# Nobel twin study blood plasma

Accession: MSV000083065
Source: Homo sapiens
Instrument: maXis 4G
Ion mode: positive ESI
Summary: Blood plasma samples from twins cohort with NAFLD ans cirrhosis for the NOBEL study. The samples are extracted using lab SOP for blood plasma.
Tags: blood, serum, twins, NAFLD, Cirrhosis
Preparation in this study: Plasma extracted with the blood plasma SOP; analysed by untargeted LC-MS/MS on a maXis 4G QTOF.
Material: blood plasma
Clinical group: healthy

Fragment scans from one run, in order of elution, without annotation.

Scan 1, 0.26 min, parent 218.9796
80.9322 33
82.9269 81
85.0095 56
90.9574 69
116.0473 8
144.0748 19
145.0796 8
148.9970 11
158.9324 7
160.0006 57
161.9830 10
162.0129 100
175.0560 15
177.0246 20

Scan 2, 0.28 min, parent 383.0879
80.9420 15
134.9931 10
149.0073 4
203.0380 100
204.0430 8
206.8765 4

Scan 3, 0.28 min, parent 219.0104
80.9423 24
82.9378 100
84.0757 12
85.0229 37
90.9537 11
90.9704 31
117.0212 13
119.9958 14
143.8491 10
144.0949 18
148.9313 12
159.0502 20
160.0236 46
161.0055 10
162.0049 13
162.0369 83
194.9699 11
203.0399 12

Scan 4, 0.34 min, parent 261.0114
80.9475 100
82.9447 20
135.0032 10
143.0326 4
203.0527 41

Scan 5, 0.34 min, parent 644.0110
135.0027 14
164.9194 10
169.0951 3
176.0689 15
191.0428 5
203.0521 27
210.0498 6
219.0307 5
222.8743 3
225.0338 4
226.0471 4
233.0462 4
256.8203 4
282.8297 4
284.0044 4
291.9895 3
336.0622 3
644.0136 100

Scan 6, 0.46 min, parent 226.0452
84.9587 16
96.0065 19
97.1028 16
104.9939 19
120.0838 16
124.0766 13
136.0812 11
142.0848 12
143.9845 14
164.9180 25
167.0866 12
169.1357 12
171.9532 12
172.0113 12
175.0074 13
190.0535 10
192.9908 10
226.0474 100

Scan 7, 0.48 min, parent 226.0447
84.0426 15
96.0056 17
96.9204 15
104.9941 37
116.9948 12
120.0816 16
143.0185 11
165.0626 15
166.0882 21
167.0891 10
169.0245 8
171.1567 15
183.0334 10
189.0123 10
202.9854 19
205.9885 13
209.1235 7
226.0467 100

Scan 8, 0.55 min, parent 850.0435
143.0294 8
149.0095 9
176.0647 15
177.0757 14
198.8748 11
203.0506 10
210.0468 15
226.0425 12
282.0544 8
293.9883 8
409.9521 8
440.9928 9
497.0046 13
598.7961 11
675.9747 10
763.9761 11
808.0045 100
808.9861 8

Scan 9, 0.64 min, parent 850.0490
149.0219 10
175.9852 19
208.8197 9
225.9218 12
227.0752 10
249.0594 17
290.9332 12
299.9259 11
321.9592 14
324.9254 11
338.9270 11
483.9584 11
543.9693 18
675.9673 10
724.3728 19
807.9952 100
808.0833 13
809.0057 25

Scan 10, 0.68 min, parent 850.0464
171.9945 8
175.9893 8
210.0422 7
296.9241 8
352.9833 7
359.9471 11
383.9274 13
418.0524 7
433.0923 7
491.0409 8
497.0110 7
543.9654 7
563.9083 7
587.2573 7
676.0172 9
807.9974 100
809.0101 34
850.0478 18

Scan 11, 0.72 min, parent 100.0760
83.0860 16
100.0757 100

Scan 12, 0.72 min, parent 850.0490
93.9117 9
203.0493 13
234.9714 9
253.9629 8
320.9204 7
332.7782 7
431.9987 7
438.9464 8
442.0114 7
480.1203 9
487.9605 8
495.1378 7
652.8385 7
675.9890 17
757.5869 8
808.0040 100
809.0090 22
850.0492 11
